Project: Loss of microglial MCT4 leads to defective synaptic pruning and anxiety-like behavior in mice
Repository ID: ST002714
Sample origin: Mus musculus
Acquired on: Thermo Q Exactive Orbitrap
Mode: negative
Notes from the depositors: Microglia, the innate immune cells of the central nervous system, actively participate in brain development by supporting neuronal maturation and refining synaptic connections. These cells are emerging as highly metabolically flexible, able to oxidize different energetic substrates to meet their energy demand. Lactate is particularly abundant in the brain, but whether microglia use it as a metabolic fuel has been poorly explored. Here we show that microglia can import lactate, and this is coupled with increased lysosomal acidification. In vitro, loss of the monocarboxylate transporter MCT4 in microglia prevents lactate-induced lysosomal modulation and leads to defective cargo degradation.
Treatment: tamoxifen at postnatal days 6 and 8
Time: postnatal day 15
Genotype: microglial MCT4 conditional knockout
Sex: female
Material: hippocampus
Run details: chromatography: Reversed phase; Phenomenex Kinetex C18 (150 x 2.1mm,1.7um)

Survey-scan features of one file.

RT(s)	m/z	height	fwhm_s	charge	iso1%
3	184.076	2.6e3	5	-	-
4	118.031	3.4e3	5	-	-
5	84.989	8.8e4	3	-	-
5	213.934	3.3e3	8	-	-
5	166.930	3.1e3	3	-	-
5	165.931	3.0e3	5	-	-
5	76.010	2.9e3	4	-	-
5	143.020	2.9e3	4	-	-
5	158.949	2.6e3	5	-	-
5	274.883	4.6e3	10	-	-
5	208.934	3.6e3	12	-	-
5	125.023	3.6e3	20	-	-
5	150.001	2.7e3	7	-	-
6	92.973	3.2e3	17	-	-
7	178.971	3.2e3	7	-	-
7	194.914	2.8e3	14	-	-
8	93.945	3.4e3	7	-	-
9	172.141	2.8e3	18	-	-
9	91.029	6.7e4	9	-	-
9	274.878	4.8e3	11	-	-
9	139.039	3.5e3	21	-	-
9	293.891	2.9e3	5	-	-
10	84.989	9.3e4	10	-	-
10	134.938	3.5e3	27	-	-
10	341.108	3.4e3	4	-	-
10	244.907	3.3e3	7	-	-
10	154.910	3.0e3	5	-	-
10	167.045	2.7e3	3	-	-
11	136.968	4.4e3	17	-	-
11	170.081	2.9e3	9	-	-
12	130.058	3.0e3	6	-	-
12	194.988	2.9e3	4	-	-
12	142.974	2.8e3	6	-	-
12	100.998	4.8e4	5	-	-
12	154.050	2.9e3	11	-	-
13	75.007	1.0e5	7	-	-
13	178.944	4.8e3	15	-	-
13	196.909	4.5e3	20	-	-
13	214.948	3.0e3	5	-	-
13	220.995	2.9e3	6	-	-
13	186.899	3.4e3	6	-	-
13	137.023	3.3e3	15	-	-
13	158.949	3.0e3	5	-	-
13	119.060	2.6e3	8	-	-
14	156.040	3.5e3	19	-	-
14	248.883	2.9e3	13	-	-
14	83.049	3.3e3	20	-	-
15	82.016	4.0e3	18	-	-
15	116.923	7.1e3	10	-	-
16	140.070	3.2e3	9	-	-
16	96.044	3.5e3	7	-	-
16	183.076	3.5e3	15	-	-
16	241.217	3.4e3	20	-	-
16	289.945	3.4e3	6	-	-
16	171.066	3.3e3	11	-	-
16	143.020	3.3e3	5	-	-
16	188.899	2.9e3	9	-	-
17	75.026	3.2e3	17	-	-
18	91.029	6.1e4	8	-	-
18	168.040	4.3e3	9	-	-
18	134.895	3.9e3	20	-	-
18	347.039	3.9e3	11	-	-
18	134.959	3.7e3	8	-	-
18	166.930	3.5e3	21	-	-
18	91.920	3.2e3	12	-	-
18	84.989	9.7e4	6	-	-
18	95.979	6.3e4	14	-	-
18	162.953	3.8e3	18	-	-
18	178.971	3.2e3	13	-	-
18	173.081	2.8e3	4	-	-
19	209.900	3.7e3	18	-	-
19	182.056	3.7e3	5	-	-
19	150.001	3.0e3	4	-	-
19	87.027	4.5e3	12	-	-
19	100.932	3.6e3	5	-	-
19	167.019	3.3e3	13	-	-
19	165.018	2.9e3	5	-	-
19	232.869	2.8e3	7	-	-
20	208.902	3.1e3	13	-	-
20	184.097	3.1e3	8	-	-
20	238.912	2.9e3	14	-	-
20	123.038	2.8e3	3	-	-
20	75.007	1.0e5	4	-	-
20	113.034	6.2e4	14	-	-
20	116.923	7.1e3	13	-	-
20	93.945	4.3e3	14	-	-
20	83.026	3.7e3	7	-	-
20	196.935	3.4e3	27	-	-
21	154.910	4.5e3	15	-	-
21	200.892	4.4e3	26	-	-
21	90.922	4.0e3	25	-	-
21	136.039	3.8e3	23	-	-
21	213.149	3.3e3	16	-	-
21	171.076	3.3e3	18	-	-
21	128.958	3.2e3	19	-	-
21	137.023	3.0e3	3	-	-
21	200.910	2.8e3	10	-	-
21	162.102	2.7e3	4	-	-
21	171.923	3.6e3	11	-	-
21	283.264	3.4e3	21	-	-
21	248.883	3.3e3	9	-	-
21	161.912	3.1e3	9	-	-
22	121.940	5.8e3	23	-	-
22	274.883	5.6e3	12	-	-
22	199.133	4.4e3	26	-	-
22	212.937	3.2e3	10	-	-
22	76.010	2.7e3	9	-	-
23	272.938	3.9e3	28	-	-
23	213.934	3.1e3	10	-	-
24	91.920	3.3e3	6	-	-
24	164.956	3.0e3	3	-	-
24	289.945	3.3e3	7	-	-
24	316.890	2.7e3	9	-	-
25	100.998	7.1e4	3	-	-
25	80.000	7.0e3	13	-	-
25	176.933	2.7e3	5	-	-
26	111.044	3.5e3	9	-	-
26	143.914	3.4e3	21	-	-
26	75.007	1.0e5	4	-	-
26	98.023	1.0e5	6	-	-
26	84.989	8.3e4	7	-	-
26	96.968	7.3e4	7	-	-
26	187.009	1.8e4	16	-	-
26	165.931	4.4e3	16	-	-
26	83.026	3.8e3	4	-	-
26	160.050	3.1e3	5	-	-
26	137.023	2.9e3	3	-	-
27	144.998	6.0e3	14	-	-
27	159.014	4.8e3	8	-	-
27	222.961	4.0e3	3	-	-
27	180.965	3.8e3	9	-	-
27	152.970	3.8e3	20	-	-
27	224.952	3.6e3	5	-	-
27	136.014	3.3e3	8	-	-
27	85.998	3.1e3	5	-	-
27	222.914	3.0e3	4	-	-
27	150.953	2.8e3	5	-	-
27	159.066	2.8e3	4	-	-
27	222.976	6.6e3	11	-	-
27	172.885	5.9e3	13	-	-
27	178.932	4.1e3	27	-	-
27	125.059	3.6e3	23	-	-
27	203.022	3.5e3	6	-	-
27	293.891	3.0e3	9	-	-
27	189.978	2.9e3	3	-	-
27	198.965	2.8e3	3	-	-
28	208.960	6.2e3	14	-	-
28	209.900	3.6e3	8	-	-
28	133.922	2.7e3	5	-	-
28	184.937	3.6e3	10	-	-
29	238.954	1.8e4	9	-	-
29	270.975	5.0e3	13	-	-
29	179.946	4.9e3	27	-	-
29	242.979	4.1e3	5	-	-
29	284.990	3.0e3	14	-	-
30	224.938	1.5e4	14	-	-
30	194.960	4.2e3	27	-	-
30	256.959	4.2e3	12	-	-
30	160.976	1.0e5	9	-	-
30	146.960	9.5e4	9	-	-
30	174.991	5.5e4	9	-	-
30	118.965	4.6e4	9	-	-
30	342.044	4.0e4	2	-	-
30	172.993	1.5e4	13	-	-
30	149.936	1.1e4	26	-	-
31	370.056	5.8e4	2	1	24
31	216.051	4.2e4	2	-	-
31	289.067	4.0e4	3	-	-
31	200.055	3.6e4	2	-	-
31	201.561	3.3e4	2	-	-
31	607.173	2.7e4	2	-	-
31	244.046	2.0e4	2	-	-
31	201.025	1.9e4	14	-	-
31	240.051	1.8e4	1	-	-
31	271.057	1.5e4	2	-	-
31	153.523	1.3e4	2	-	-
31	353.004	9.9e4	2	-	-
31	175.997	9.3e4	3	-	-
31	242.027	8.9e4	2	-	-
31	479.108	7.3e4	1	-	-
31	500.113	5.6e4	1	-	-
31	478.131	5.6e4	2	-	-
31	289.981	4.2e4	2	-	-
31	376.043	4.1e4	2	-	-
31	401.050	3.8e4	2	-	-
31	230.529	3.4e4	3	-	-
31	587.029	2.7e4	1	-	-
31	393.052	2.6e4	2	-	-
31	360.048	2.1e4	1	-	-
31	306.057	1.9e4	2	-	-
31	320.978	1.7e4	2	-	-
31	409.016	1.6e4	2	-	-
32	349.088	8.9e4	2	-	-
32	274.966	8.3e4	2	-	-
32	112.039	7.7e4	2	-	-
32	387.035	7.5e4	2	1	19
32	562.083	6.1e4	1	-	-
32	256.043	4.7e4	2	-	-
32	247.057	4.6e4	2	-	-
32	406.006	4.1e4	1	-	-
32	275.964	4.1e4	2	-	-
32	232.939	3.9e4	2	-	-
32	604.069	3.6e4	2	-	-
32	293.990	3.3e4	1	-	-
32	330.044	3.1e4	2	-	-
32	340.061	2.7e4	4	-	-
32	628.055	2.6e4	1	-	-
32	306.939	2.6e4	3	-	-
32	100.932	1.8e4	3	-	-
32	137.039	1.4e4	2	-	-
32	138.969	9.5e4	2	-	-
32	99.007	5.2e4	3	-	-
32	281.045	4.7e4	2	-	-
32	302.099	3.6e4	2	-	-
32	352.045	3.5e4	3	-	-
32	145.013	3.4e4	4	-	-
32	290.979	3.4e4	2	-	-
32	405.008	3.2e4	2	-	-
32	275.017	2.9e4	2	-	-
32	231.061	2.9e4	2	-	-
32	536.068	2.7e4	2	-	-
32	98.954	2.6e4	2	-	-
32	99.044	2.6e4	4	-	-
32	314.049	2.5e4	1	-	-
32	167.521	2.4e4	2	-	-
32	588.073	2.2e4	2	-	-
32	309.039	2.1e4	2	-	-
32	144.065	1.2e4	2	-	-
32	124.006	1.2e4	1	-	-
32	318.093	1.2e4	1	-	-
32	154.995	1.1e4	1	-	-
32	368.040	1.1e4	2	-	-
32	122.023	1.0e4	3	-	-
32	497.092	8.2e4	1	-	-
32	317.098	7.4e4	2	-	-
32	268.916	5.8e4	2	-	-
32	246.939	2.8e4	2	-	-
32	210.028	2.7e4	2	-	-
32	358.947	2.3e4	1	-	-
32	159.984	2.2e4	3	-	-
32	402.994	2.1e4	2	-	-
32	353.029	2.0e4	3	-	-
32	202.071	1.9e4	2	-	-
32	139.000	1.5e4	2	-	-
33	278.528	9.2e4	2	2	17
33	184.985	7.1e4	3	-	-
33	489.041	5.7e4	1	-	-
33	336.050	5.5e4	3	-	-
33	145.049	5.4e4	2	-	-
33	210.910	5.2e4	1	-	-
33	306.960	5.0e4	2	-	-
33	243.027	4.5e4	3	-	-
33	583.057	4.4e4	1	-	-
33	328.936	4.3e4	1	-	-
33	553.047	4.1e4	1	-	-
33	131.034	4.0e4	2	-	-
33	519.051	3.5e4	2	-	-
33	386.033	3.3e4	2	-	-
33	236.023	3.1e4	2	-	-
33	182.995	2.3e4	4	-	-
33	261.037	2.3e4	2	-	-
33	205.035	1.9e4	3	-	-
33	307.958	1.9e4	2	-	-
33	258.072	1.6e4	3	-	-
33	243.062	1.4e4	1	-	-
33	197.894	6.1e4	2	-	-
33	387.010	5.3e4	1	-	-
33	306.066	4.9e4	2	-	-
33	254.958	4.7e4	1	-	-
33	398.025	4.3e4	2	-	-
33	103.002	4.2e4	2	-	-
33	459.031	3.2e4	2	-	-
33	257.006	2.9e4	4	-	-
33	280.022	2.5e4	2	-	-
33	382.100	2.5e4	2	-	-
33	656.040	2.4e4	1	-	-
33	308.956	2.2e4	2	-	-
33	213.016	1.9e4	1	-	-
33	208.961	9.2e4	2	-	-
33	207.014	8.5e4	3	-	-
33	671.074	8.5e4	2	-	-
33	454.976	8.4e4	2	-	-
33	577.058	7.3e4	2	-	-
33	466.997	5.9e4	2	-	-
33	424.965	5.8e4	1	-	-
33	402.037	5.6e4	1	-	-
33	369.994	5.2e4	1	-	-
33	268.983	4.4e4	2	-	-
33	417.020	3.8e4	2	-	-
33	306.040	2.6e4	3	-	-
34	196.950	9.6e4	2	-	-
34	793.062	7.8e4	1	-	-
34	189.051	7.3e4	2	-	-
34	253.050	6.9e4	3	-	-
34	564.975	6.2e4	2	-	-
34	199.000	5.9e4	3	-	-
34	138.979	5.8e4	3	-	-
34	572.079	5.2e4	2	-	-
34	429.022	4.7e4	2	-	-
34	80.962	3.6e4	2	-	-
34	315.081	3.6e4	2	-	-
34	373.101	3.5e4	2	-	-
34	470.081	3.5e4	2	-	-
34	178.883	3.5e4	2	-	-
34	397.040	3.5e4	2	-	-
34	418.032	3.2e4	1	-	-
34	274.104	9.9e4	2	-	-
34	251.988	9.4e4	2	-	-
34	480.077	9.3e4	2	-	-
34	320.055	9.2e4	3	-	-
34	371.014	8.2e4	2	-	-
34	560.139	7.8e4	2	-	-
34	321.087	7.0e4	2	-	-
34	341.999	6.7e4	1	-	-
34	258.038	6.5e4	2	-	-
34	233.077	6.3e4	3	-	-
34	331.071	6.2e4	2	-	-
34	245.970	6.1e4	2	-	-
34	363.981	6.0e4	2	-	-
34	379.946	5.8e4	2	-	-
34	238.939	5.3e4	2	-	-
34	248.968	4.6e4	2	-	-
34	433.942	4.6e4	1	-	-
34	203.066	4.6e4	2	-	-
34	198.917	4.5e4	3	-	-
34	709.119	4.5e4	3	-	-
34	612.147	4.3e4	4	-	-
34	231.098	3.9e4	2	-	-
34	154.974	3.7e4	3	-	-
34	333.028	3.3e4	3	2	59
34	337.082	3.2e4	2	-	-
34	670.091	3.1e4	3	-	-
34	301.065	3.0e4	2	-	-
34	246.073	2.5e4	2	-	-
34	302.045	2.3e4	5	-	-
34	185.056	2.3e4	2	-	-
34	86.760	1.7e4	1	-	-
34	152.001	9.9e4	2	-	-
34	427.088	9.6e4	2	-	-
34	165.039	9.6e4	2	-	-
34	152.994	9.5e4	2	-	-
34	425.080	8.2e4	2	-	-
34	288.083	8.1e4	2	-	-
34	126.986	7.8e4	1	-	-
34	434.097	7.7e4	1	-	-
34	112.953	7.7e4	1	-	-
34	378.012	7.4e4	1	-	-
34	219.969	7.0e4	2	-	-
34	475.989	6.8e4	1	-	-
34	290.088	6.4e4	2	-	-
34	344.075	6.2e4	2	-	-
34	279.083	5.9e4	2	-	-
34	226.995	5.8e4	3	-	-
34	193.034	5.6e4	2	-	-
34	199.037	5.6e4	2	-	-
34	224.924	5.4e4	2	-	-
34	331.045	5.3e4	2	-	-
34	684.012	5.0e4	2	-	-
34	183.970	4.9e4	2	-	-
34	105.018	4.6e4	2	-	-
34	185.021	4.6e4	1	-	-
34	260.088	4.4e4	2	-	-
34	363.034	4.2e4	3	-	-
34	333.049	4.1e4	2	-	-
34	142.997	4.1e4	1	-	-
34	150.888	3.6e4	2	-	-
34	357.947	3.5e4	3	-	-
34	523.075	3.5e4	2	-	-
34	429.058	3.4e4	2	-	-
34	628.082	3.3e4	2	-	-
34	185.012	2.9e4	2	-	-
34	156.924	2.8e4	2	-	-
34	129.031	2.7e4	2	-	-
34	192.957	2.1e4	2	-	-
34	345.024	1.6e4	5	-	-
35	219.977	1.0e5	2	-	-
35	502.030	8.4e4	2	-	-
35	187.000	8.3e4	2	-	-
35	489.142	6.3e4	2	-	-
35	263.070	5.6e4	1	-	-
35	470.130	5.4e4	1	-	-
35	187.041	5.2e4	2	-	-
35	116.034	5.2e4	2	-	-
35	92.926	5.0e4	2	-	-
35	223.926	4.8e4	2	-	-
35	287.052	4.6e4	2	-	-
35	165.836	4.5e4	1	-	-
35	315.096	4.3e4	1	-	-
35	530.105	3.5e4	2	-	-
35	206.001	3.4e4	3	-	-
35	503.069	3.2e4	1	-	-
35	432.074	3.0e4	1	-	-
35	221.966	2.6e4	2	-	-
35	686.089	2.4e4	2	-	-
35	694.100	9.8e4	2	-	-
35	241.059	9.5e4	4	-	-
35	542.010	9.4e4	1	-	-
35	479.093	6.9e4	1	-	-
35	134.045	5.5e4	2	-	-
35	421.054	5.0e4	2	-	-
